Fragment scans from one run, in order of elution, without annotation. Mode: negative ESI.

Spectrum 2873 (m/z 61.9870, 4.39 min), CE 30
strong (>30%): 61.987

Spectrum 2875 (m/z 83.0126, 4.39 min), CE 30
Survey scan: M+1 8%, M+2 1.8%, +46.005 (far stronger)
strong (>30%): 83.013 55.018
medium (5-30%): 71.013
weak (<5%): 71.017

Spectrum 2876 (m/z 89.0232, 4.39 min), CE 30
strong (>30%): 89.023
weak (<5%): 71.013 59.013 60.992

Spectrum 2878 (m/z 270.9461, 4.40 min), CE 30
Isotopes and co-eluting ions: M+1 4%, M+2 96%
strong (>30%): 78.918
weak (<5%): 270.947 214.433

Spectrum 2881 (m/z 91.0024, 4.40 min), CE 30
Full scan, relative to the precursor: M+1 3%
strong (>30%): 63.256 64.827 59.224 63.829

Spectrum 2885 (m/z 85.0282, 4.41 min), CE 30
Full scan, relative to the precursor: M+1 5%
strong (>30%): 55.018 57.033 85.028
medium (5-30%): 60.916

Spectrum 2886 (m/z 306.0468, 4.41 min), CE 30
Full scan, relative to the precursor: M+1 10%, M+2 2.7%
strong (>30%): 87.008 114.019

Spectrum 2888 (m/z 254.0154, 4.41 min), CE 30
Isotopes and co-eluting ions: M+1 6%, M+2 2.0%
strong (>30%): 61.987

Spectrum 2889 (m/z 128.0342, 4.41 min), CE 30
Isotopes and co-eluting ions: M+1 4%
strong (>30%): 128.034
weak (<5%): 73.057

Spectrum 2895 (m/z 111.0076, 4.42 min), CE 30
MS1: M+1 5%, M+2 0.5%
strong (>30%): 83.013
medium (5-30%): 55.018 111.008

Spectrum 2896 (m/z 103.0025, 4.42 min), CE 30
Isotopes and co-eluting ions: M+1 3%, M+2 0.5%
strong (>30%): 59.013
medium (5-30%): 103.003

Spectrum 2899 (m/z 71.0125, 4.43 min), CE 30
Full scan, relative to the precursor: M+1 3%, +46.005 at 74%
strong (>30%): 71.013
medium (5-30%): 53.002
weak (<5%): 68.997

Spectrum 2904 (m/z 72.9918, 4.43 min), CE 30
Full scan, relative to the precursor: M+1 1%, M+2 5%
strong (>30%): 72.992
medium (5-30%): 73.028
weak (<5%): 73.017

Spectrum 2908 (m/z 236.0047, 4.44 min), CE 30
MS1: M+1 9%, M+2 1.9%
strong (>30%): 61.987
medium (5-30%): 142.998

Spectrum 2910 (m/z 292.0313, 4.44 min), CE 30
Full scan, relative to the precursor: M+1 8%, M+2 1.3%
strong (>30%): 72.992 100.003
weak (<5%): 207.029

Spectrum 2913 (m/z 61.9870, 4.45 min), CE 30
strong (>30%): 61.987

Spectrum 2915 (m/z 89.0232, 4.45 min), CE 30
strong (>30%): 89.023
weak (<5%): 59.013 71.013 86.595 68.379 57.090 54.584 71.868

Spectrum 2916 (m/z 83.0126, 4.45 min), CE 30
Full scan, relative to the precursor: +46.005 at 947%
strong (>30%): 83.013 55.018
medium (5-30%): 71.012

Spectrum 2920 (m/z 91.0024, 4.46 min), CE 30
strong (>30%): 85.881 52.862 73.689

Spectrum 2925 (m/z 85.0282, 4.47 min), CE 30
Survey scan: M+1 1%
strong (>30%): 55.018 57.033
medium (5-30%): 85.028 77.425 80.773 79.603

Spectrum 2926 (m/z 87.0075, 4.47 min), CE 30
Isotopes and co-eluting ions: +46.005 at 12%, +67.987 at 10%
strong (>30%): 87.008
medium (5-30%): 72.992
weak (<5%): 56.451 53.695

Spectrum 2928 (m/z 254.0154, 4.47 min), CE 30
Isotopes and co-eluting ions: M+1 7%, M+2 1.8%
strong (>30%): 61.987

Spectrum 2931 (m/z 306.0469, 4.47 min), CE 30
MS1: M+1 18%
strong (>30%): 87.008 114.019

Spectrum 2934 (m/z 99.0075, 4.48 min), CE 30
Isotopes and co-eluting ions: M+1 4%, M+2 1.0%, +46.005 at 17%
strong (>30%): 71.013
medium (5-30%): 99.008
weak (<5%): 53.002

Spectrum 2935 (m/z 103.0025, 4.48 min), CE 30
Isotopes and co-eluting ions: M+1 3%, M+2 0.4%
strong (>30%): 59.013
weak (<5%): 103.003

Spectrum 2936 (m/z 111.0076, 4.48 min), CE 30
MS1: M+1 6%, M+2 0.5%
strong (>30%): 83.013
medium (5-30%): 55.018 111.008

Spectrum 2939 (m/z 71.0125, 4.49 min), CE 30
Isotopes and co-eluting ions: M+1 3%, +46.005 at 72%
strong (>30%): 71.013
medium (5-30%): 53.002
weak (<5%): 68.997

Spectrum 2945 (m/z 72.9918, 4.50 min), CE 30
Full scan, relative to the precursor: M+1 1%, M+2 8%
strong (>30%): 72.992
weak (<5%): 66.832 54.007 59.214

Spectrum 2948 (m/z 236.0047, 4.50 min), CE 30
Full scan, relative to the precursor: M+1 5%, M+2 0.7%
strong (>30%): 61.987
medium (5-30%): 142.998

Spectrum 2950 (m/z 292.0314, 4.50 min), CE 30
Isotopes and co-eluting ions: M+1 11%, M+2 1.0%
strong (>30%): 72.992 100.003
weak (<5%): 207.030

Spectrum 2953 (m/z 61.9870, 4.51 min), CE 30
strong (>30%): 61.987

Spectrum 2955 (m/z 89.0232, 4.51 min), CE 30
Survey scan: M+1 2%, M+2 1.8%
strong (>30%): 89.023
medium (5-30%): 59.013
weak (<5%): 71.012 60.992

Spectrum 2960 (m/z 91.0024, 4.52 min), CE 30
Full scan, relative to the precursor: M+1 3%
strong (>30%): 74.741 50.487 61.177 85.372 71.224 85.217 85.684 81.430 59.029 52.431 61.166 60.865 52.484 61.170 54.729 65.849 85.889 67.013

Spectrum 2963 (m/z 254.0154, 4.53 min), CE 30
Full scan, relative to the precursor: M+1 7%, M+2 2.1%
strong (>30%): 61.987

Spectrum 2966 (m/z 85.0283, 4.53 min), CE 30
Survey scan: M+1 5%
strong (>30%): 55.018 57.033 85.028
medium (5-30%): 77.594 50.554 80.359

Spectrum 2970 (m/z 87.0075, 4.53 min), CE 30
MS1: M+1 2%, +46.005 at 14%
strong (>30%): 87.008
medium (5-30%): 72.992
weak (<5%): 55.293 68.432

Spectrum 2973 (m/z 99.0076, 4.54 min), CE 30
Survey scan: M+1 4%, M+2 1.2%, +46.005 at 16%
strong (>30%): 71.013
medium (5-30%): 99.008
weak (<5%): 53.002

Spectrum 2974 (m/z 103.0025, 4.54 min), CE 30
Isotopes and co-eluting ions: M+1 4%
strong (>30%): 59.013
medium (5-30%): 103.002

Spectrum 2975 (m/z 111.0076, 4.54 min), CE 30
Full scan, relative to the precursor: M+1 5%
strong (>30%): 83.013
medium (5-30%): 55.018 111.008

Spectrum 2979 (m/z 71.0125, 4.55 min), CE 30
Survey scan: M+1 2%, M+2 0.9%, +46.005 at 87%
strong (>30%): 71.013
medium (5-30%): 53.002
weak (<5%): 68.997

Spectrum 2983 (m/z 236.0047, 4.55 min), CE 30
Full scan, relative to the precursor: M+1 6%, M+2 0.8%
strong (>30%): 61.987
medium (5-30%): 142.998

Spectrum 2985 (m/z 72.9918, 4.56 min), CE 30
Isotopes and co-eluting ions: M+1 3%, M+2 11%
strong (>30%): 72.992
weak (<5%): 51.357 57.611 53.022

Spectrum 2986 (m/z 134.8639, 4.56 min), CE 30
strong (>30%): 134.864
weak (<5%): 75.007

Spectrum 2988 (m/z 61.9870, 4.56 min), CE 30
strong (>30%): 61.987

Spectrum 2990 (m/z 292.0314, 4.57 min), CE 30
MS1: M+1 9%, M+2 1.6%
strong (>30%): 72.992 100.003
weak (<5%): 207.029

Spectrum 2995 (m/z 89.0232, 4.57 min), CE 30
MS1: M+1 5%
strong (>30%): 89.023
weak (<5%): 71.013 59.013 60.992

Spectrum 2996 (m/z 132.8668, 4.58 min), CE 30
strong (>30%): 132.867
weak (<5%): 72.992 75.008 115.002 71.013

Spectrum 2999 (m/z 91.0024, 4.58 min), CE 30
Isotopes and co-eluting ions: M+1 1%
strong (>30%): 62.007 87.022 59.918 64.018

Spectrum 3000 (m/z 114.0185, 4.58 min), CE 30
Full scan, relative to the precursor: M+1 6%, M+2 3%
strong (>30%): 87.008
medium (5-30%): 56.905 79.644 60.825 75.204

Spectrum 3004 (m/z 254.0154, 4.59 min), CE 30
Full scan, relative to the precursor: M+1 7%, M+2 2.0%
strong (>30%): 61.987

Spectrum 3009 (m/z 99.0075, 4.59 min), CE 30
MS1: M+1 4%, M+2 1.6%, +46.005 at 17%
strong (>30%): 71.013
medium (5-30%): 99.007
weak (<5%): 53.002

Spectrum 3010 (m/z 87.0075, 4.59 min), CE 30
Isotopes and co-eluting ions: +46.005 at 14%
strong (>30%): 87.008
medium (5-30%): 72.991

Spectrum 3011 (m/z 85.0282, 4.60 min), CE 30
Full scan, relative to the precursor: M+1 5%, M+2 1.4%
strong (>30%): 55.018 57.033
medium (5-30%): 85.028 57.992

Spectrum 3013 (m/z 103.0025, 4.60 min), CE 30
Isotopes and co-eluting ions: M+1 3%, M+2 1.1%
strong (>30%): 59.013
medium (5-30%): 103.003

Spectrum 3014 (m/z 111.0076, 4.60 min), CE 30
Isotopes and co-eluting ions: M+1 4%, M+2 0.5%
strong (>30%): 83.013 55.018
medium (5-30%): 111.008

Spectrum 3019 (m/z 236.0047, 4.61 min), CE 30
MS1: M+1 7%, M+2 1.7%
strong (>30%): 61.987
medium (5-30%): 142.998

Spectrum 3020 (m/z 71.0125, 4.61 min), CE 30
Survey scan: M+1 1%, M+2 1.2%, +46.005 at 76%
strong (>30%): 71.013
medium (5-30%): 53.002
weak (<5%): 68.997

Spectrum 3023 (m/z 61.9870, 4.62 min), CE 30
strong (>30%): 61.987

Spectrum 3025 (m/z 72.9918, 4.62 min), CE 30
strong (>30%): 72.992
weak (<5%): 63.845 50.897 57.431 62.574

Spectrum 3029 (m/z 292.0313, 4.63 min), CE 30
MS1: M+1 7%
strong (>30%): 72.992 100.003

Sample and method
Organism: Arabidopsis thaliana
Instrument: Thermo Q Exactive HF hybrid Orbitrap
Material: plant tissue
Method: HILIC amide, negative mode
Project: Arabidopsis Nit1 knockout metabolomics
Repository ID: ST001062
